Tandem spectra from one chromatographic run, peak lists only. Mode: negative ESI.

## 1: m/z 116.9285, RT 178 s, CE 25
Ion m/z | 116.9282 | 99.9255 | 73.0290
RelativeIntensity | 100 | 47 | 7

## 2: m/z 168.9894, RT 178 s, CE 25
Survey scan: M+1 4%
Ion m/z | 168.9893 | 150.9395 | 150.9334 | 65.0428
RelativeIntensity | 100 | 7 | 6 | 4

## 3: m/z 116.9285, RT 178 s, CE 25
Ion m/z | 116.9282 | 99.9255 | 100.9256 | 73.0291
RelativeIntensity | 100 | 52 | 11 | 8

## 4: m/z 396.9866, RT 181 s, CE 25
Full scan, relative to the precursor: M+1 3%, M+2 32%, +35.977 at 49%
Ion m/z | 202.0788 | 202.1011 | 202.0437 | 202.1074 | 282.9792 | 199.9415 | 176.9043 | 202.8869 | 259.9426 | 308.9717
RelativeIntensity | 100 | 11 | 6 | 5 | 4 | 4 | 4 | 3 | 3 | 3

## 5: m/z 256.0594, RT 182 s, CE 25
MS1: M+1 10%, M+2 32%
Ion m/z | 202.0788 | 202.1012 | 202.0501 | 202.0384 | 202.1137 | 202.8889
RelativeIntensity | 100 | 11 | 9 | 4 | 4 | 2

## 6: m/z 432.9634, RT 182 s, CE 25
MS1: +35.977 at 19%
Ion m/z | 202.0788 | 202.1013 | 202.1078 | 202.0432 | 125.8731 | 202.1134 | 396.9868
RelativeIntensity | 100 | 9 | 5 | 4 | 3 | 3 | 2

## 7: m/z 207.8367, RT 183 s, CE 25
Ion m/z | 202.0788 | 127.8700 | 125.8730 | 202.1011 | 162.8390 | 202.0429 | 202.8884 | 163.8470 | 202.1077 | 202.0386 | 145.9308 | 101.9406 | 179.9370 | 202.1130
RelativeIntensity | 100 | 21 | 11 | 10 | 6 | 5 | 4 | 4 | 4 | 3 | 3 | 3 | 3 | 2

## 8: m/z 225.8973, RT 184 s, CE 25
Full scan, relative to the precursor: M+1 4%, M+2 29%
Ion m/z | 202.0788 | 135.9018 | 91.9118 | 202.1011 | 202.0317 | 202.8861 | 202.1075 | 136.9099 | 150.9422 | 150.9346
RelativeIntensity | 100 | 20 | 11 | 10 | 5 | 4 | 4 | 2 | 2 | 2

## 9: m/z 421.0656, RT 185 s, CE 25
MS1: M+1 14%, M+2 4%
Ion m/z | 202.0788 | 202.1011 | 202.0501 | 202.1075 | 202.0385 | 96.9600 | 202.1134 | 241.0027 | 362.0472 | 202.0431 | 202.8883
RelativeIntensity | 100 | 9 | 8 | 4 | 4 | 3 | 3 | 3 | 2 | 2 | 2

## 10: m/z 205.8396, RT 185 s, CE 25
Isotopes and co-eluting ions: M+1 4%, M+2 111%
Ion m/z | 202.0788 | 125.8730 | 202.1010 | 160.8422 | 161.8498 | 202.8871 | 202.1135 | 202.1075 | 150.9346 | 201.0704
RelativeIntensity | 100 | 20 | 10 | 4 | 3 | 3 | 3 | 3 | 3 | 2

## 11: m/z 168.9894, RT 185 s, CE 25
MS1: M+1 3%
Ion m/z | 168.9893 | 102.9069 | 53.0065 | 74.9999
RelativeIntensity | 100 | 5 | 4 | 4

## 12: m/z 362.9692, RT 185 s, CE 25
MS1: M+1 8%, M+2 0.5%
Ion m/z | 202.0788 | 168.9893 | 318.9800 | 202.0499 | 202.1011 | 202.0380 | 202.1140 | 118.9923 | 202.8877
RelativeIntensity | 100 | 11 | 10 | 10 | 10 | 4 | 4 | 4 | 2

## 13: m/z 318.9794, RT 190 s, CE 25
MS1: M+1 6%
Ion m/z | 202.0788 | 168.9894 | 318.9794 | 118.9924 | 202.1011 | 202.0498 | 202.0450 | 202.1073 | 201.0712
RelativeIntensity | 100 | 49 | 47 | 20 | 10 | 7 | 5 | 4 | 2

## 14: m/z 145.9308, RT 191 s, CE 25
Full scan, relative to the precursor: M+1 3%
Ion m/z | 102.0559 | 128.0354 | 101.0605 | 74.0242 | 100.9333 | 59.0138 | 83.0498
RelativeIntensity | 100 | 88 | 67 | 58 | 53 | 43 | 40

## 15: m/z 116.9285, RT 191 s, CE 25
Ion m/z | 116.9282 | 99.9255 | 73.0291
RelativeIntensity | 100 | 47 | 7

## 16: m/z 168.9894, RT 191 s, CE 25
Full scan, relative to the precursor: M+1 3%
Ion m/z | 168.9893 | 85.9923 | 75.0840 | 78.0738
RelativeIntensity | 100 | 3 | 3 | 3

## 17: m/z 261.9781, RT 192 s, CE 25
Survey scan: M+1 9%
Ion m/z | 202.0788 | 202.1011 | 99.9613 | 143.9514 | 202.1076 | 173.8712 | 160.9548 | 116.9642 | 100.9333 | 99.9256 | 202.8881
RelativeIntensity | 100 | 9 | 6 | 5 | 5 | 4 | 3 | 3 | 2 | 2 | 2

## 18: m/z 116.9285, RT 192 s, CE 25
Ion m/z | 116.9282 | 99.9255 | 100.9256 | 73.0291 | 99.0085
RelativeIntensity | 100 | 53 | 10 | 10 | 1

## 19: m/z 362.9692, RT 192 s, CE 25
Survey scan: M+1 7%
Ion m/z | 202.0788 | 168.9894 | 202.1011 | 318.9801 | 202.0505 | 202.1075 | 202.1138 | 118.9922
RelativeIntensity | 100 | 11 | 10 | 8 | 7 | 4 | 3 | 3

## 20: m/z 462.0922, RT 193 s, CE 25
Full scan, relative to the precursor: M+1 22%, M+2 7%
Ion m/z | 202.0788 | 202.1012 | 202.0500 | 202.1138
RelativeIntensity | 100 | 9 | 8 | 2

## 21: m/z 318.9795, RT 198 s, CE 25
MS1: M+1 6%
Ion m/z | 202.0788 | 168.9893 | 318.9798 | 118.9923 | 202.1010 | 202.1074 | 202.1128
RelativeIntensity | 100 | 45 | 39 | 17 | 10 | 6 | 3

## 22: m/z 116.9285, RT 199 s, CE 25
Ion m/z | 116.9282 | 99.9255 | 73.0291
RelativeIntensity | 100 | 45 | 9

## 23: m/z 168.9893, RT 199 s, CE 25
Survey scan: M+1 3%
Ion m/z | 168.9893 | 150.9368 | 164.3648 | 80.2358
RelativeIntensity | 100 | 7 | 4 | 3

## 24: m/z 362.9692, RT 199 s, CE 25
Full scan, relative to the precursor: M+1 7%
Ion m/z | 202.0788 | 168.9893 | 318.9799 | 202.1011 | 202.0505 | 118.9924 | 202.1075 | 202.0432
RelativeIntensity | 100 | 17 | 16 | 10 | 6 | 5 | 4 | 4

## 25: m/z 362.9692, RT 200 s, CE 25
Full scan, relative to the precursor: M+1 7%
Ion m/z | 202.0788 | 318.9799 | 168.9894 | 202.1011 | 202.0504 | 202.1075 | 118.9923 | 150.9395 | 319.9836 | 202.8876
RelativeIntensity | 100 | 14 | 11 | 11 | 7 | 4 | 4 | 2 | 2 | 2

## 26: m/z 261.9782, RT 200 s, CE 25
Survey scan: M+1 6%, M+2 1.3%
Ion m/z | 202.0788 | 100.9333 | 143.9514 | 202.1012 | 160.9542 | 99.9613 | 116.9642 | 217.9885 | 202.1074 | 234.9911 | 129.9357 | 106.9433 | 261.9776 | 88.9327 | 200.9855 | 101.9406 | 130.9800 | 201.0711 | 202.8878 | 217.9524
RelativeIntensity | 100 | 14 | 11 | 10 | 9 | 9 | 7 | 6 | 5 | 3 | 3 | 3 | 3 | 3 | 3 | 3 | 2 | 2 | 2 | 2

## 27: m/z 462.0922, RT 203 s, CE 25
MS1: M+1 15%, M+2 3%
Ion m/z | 202.0788 | 202.1011 | 259.0135 | 202.1075 | 96.9597 | 202.1135
RelativeIntensity | 100 | 10 | 6 | 4 | 4 | 3

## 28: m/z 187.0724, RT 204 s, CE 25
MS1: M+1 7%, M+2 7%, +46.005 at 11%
Ion m/z | 125.0970 | 145.0616 | 125.0719 | 187.0721 | 127.0510 | 58.0294 | 68.0199 | 162.0100 | 82.0117 | 156.8432 | 78.9011 | 54.9859
RelativeIntensity | 100 | 86 | 75 | 75 | 75 | 51 | 35 | 33 | 31 | 29 | 29 | 29

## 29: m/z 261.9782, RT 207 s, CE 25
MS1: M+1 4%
Ion m/z | 202.0788 | 100.9333 | 234.9910 | 202.1010 | 200.9862 | 143.9512 | 160.9542 | 116.9642 | 188.9855 | 202.1138 | 115.9205 | 202.0382 | 156.9599 | 99.9614 | 218.9956 | 202.8869 | 101.9409 | 144.9593
RelativeIntensity | 100 | 41 | 9 | 9 | 7 | 6 | 5 | 5 | 4 | 3 | 3 | 3 | 3 | 3 | 3 | 3 | 2 | 2

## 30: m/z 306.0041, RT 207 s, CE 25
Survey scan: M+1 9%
Ion m/z | 202.0788 | 202.1012 | 202.0504 | 202.1135 | 202.0382 | 217.9884 | 202.1079 | 160.9537 | 202.8857 | 262.0146
RelativeIntensity | 100 | 11 | 7 | 5 | 4 | 4 | 4 | 3 | 2 | 2

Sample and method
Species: Homo sapiens
Instrument: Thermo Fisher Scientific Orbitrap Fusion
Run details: extract: methanol; clinical group: maternal vitamin D deficient (25-D <20 ng/mL); material: infant stool; vitamin d status: Low; sample source: Infant Stool MS Ionization; chromatography: Reversed phase; Phenomenex Luna C18 (100 mm x 1 mm, 3-micron, 100 angstrom Pore)
Dataset: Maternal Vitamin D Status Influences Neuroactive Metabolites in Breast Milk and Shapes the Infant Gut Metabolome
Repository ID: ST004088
